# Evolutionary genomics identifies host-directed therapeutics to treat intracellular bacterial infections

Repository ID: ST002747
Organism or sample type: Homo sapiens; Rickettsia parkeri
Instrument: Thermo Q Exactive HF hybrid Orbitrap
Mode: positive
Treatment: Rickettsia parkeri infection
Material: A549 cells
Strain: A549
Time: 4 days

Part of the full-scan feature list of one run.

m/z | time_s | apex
970.9164 | 723 | 8.2e6
751.5627 | 723 | 4.7e6
778.7438 | 723 | 4.4e6
1052.9570 | 723 | 4.3e6
1513.4392 | 723 | 3.5e6
1105.0311 | 723 | 2.4e6
1539.4532 | 723 | 2.2e6
1025.8852 | 723 | 1.3e6
681.4841 | 723 | 1.2e6
752.7289 | 723 | 1.1e6
1143.0038 | 723 | 1.0e6
699.5961 | 723 | 8.1e5
982.9158 | 723 | 8.0e5
1019.8978 | 723 | 5.8e6
765.5783 | 723 | 4.8e6
1487.4232 | 723 | 2.2e6
301.7895 | 723 | 2.1e6
537.5369 | 723 | 1.9e6
1016.0710 | 723 | 1.5e6
1125.0526 | 724 | 3.9e6
253.7306 | 724 | 3.0e6
253.9815 | 724 | 2.1e6
253.7392 | 724 | 1.9e6
253.9900 | 724 | 1.4e6
715.6600 | 724 | 1.2e6
603.5348 | 724 | 1.1e6
1078.9689 | 724 | 1.0e6
993.8833 | 724 | 6.6e6
1111.0359 | 724 | 4.0e6
247.2270 | 724 | 3.1e6
932.9036 | 724 | 2.9e6
906.8863 | 724 | 2.5e6
247.2351 | 724 | 2.5e6
301.7956 | 724 | 2.4e6
247.4777 | 724 | 2.1e6
247.4860 | 724 | 1.7e6
1045.9146 | 724 | 1.1e6
689.6451 | 724 | 1.1e6
488.4063 | 724 | 1.1e6
301.7856 | 724 | 1.0e6
653.6755 | 724 | 8.1e5
1047.0044 | 725 | 1.1e7
1032.9882 | 725 | 9.6e6
577.5193 | 725 | 1.6e6
1137.0535 | 725 | 1.4e6
240.7232 | 725 | 1.0e6
1241.0228 | 725 | 1.0e6
875.7893 | 725 | 7.9e5
967.8681 | 725 | 2.5e6
936.8953 | 725 | 2.5e6
958.9202 | 725 | 2.0e6
240.7308 | 725 | 8.4e5
1034.9454 | 726 | 2.2e6
638.5726 | 726 | 1.4e6
640.5882 | 726 | 1.4e6
1092.9849 | 727 | 9.1e6
1118.9983 | 727 | 3.6e6
1008.9340 | 727 | 2.9e6
1151.0668 | 727 | 1.5e6
673.6492 | 727 | 9.6e5
1046.9462 | 727 | 4.8e6
647.6344 | 727 | 1.3e6
984.9346 | 727 | 1.2e6
1145.0163 | 727 | 1.2e6
535.5088 | 727 | 1.0e6
563.5400 | 727 | 9.6e5
950.9135 | 727 | 8.8e5
1007.8967 | 727 | 8.2e5
1163.0668 | 727 | 7.8e5
1031.0118 | 727 | 5.7e6
1054.9719 | 727 | 4.6e6
1057.0340 | 727 | 3.2e6
1004.9974 | 727 | 3.1e6
991.9832 | 727 | 2.4e6
951.8708 | 727 | 2.2e6
1074.9759 | 727 | 1.7e6
929.8887 | 727 | 1.3e6
1080.9825 | 727 | 1.3e6
1365.1471 | 727 | 1.0e6
1351.1325 | 727 | 1.0e6
1281.0528 | 728 | 5.0e6
894.8861 | 728 | 1.7e6
1352.1340 | 728 | 1.5e6
925.8553 | 728 | 1.1e6
849.7742 | 728 | 7.7e5
610.5414 | 728 | 1.5e6
1133.0602 | 728 | 1.4e6
664.5878 | 728 | 9.9e5
482.4056 | 729 | 1.1e6
1113.0523 | 729 | 9.5e6
1127.0676 | 729 | 9.1e6
1107.0483 | 729 | 2.7e6
1139.0673 | 729 | 2.0e6
1010.9482 | 729 | 1.8e6
1094.0339 | 729 | 1.6e6
260.7383 | 729 | 9.3e5
1027.9045 | 729 | 7.9e5
998.9472 | 730 | 9.3e6
1095.0004 | 730 | 7.9e6
960.9357 | 730 | 5.0e6
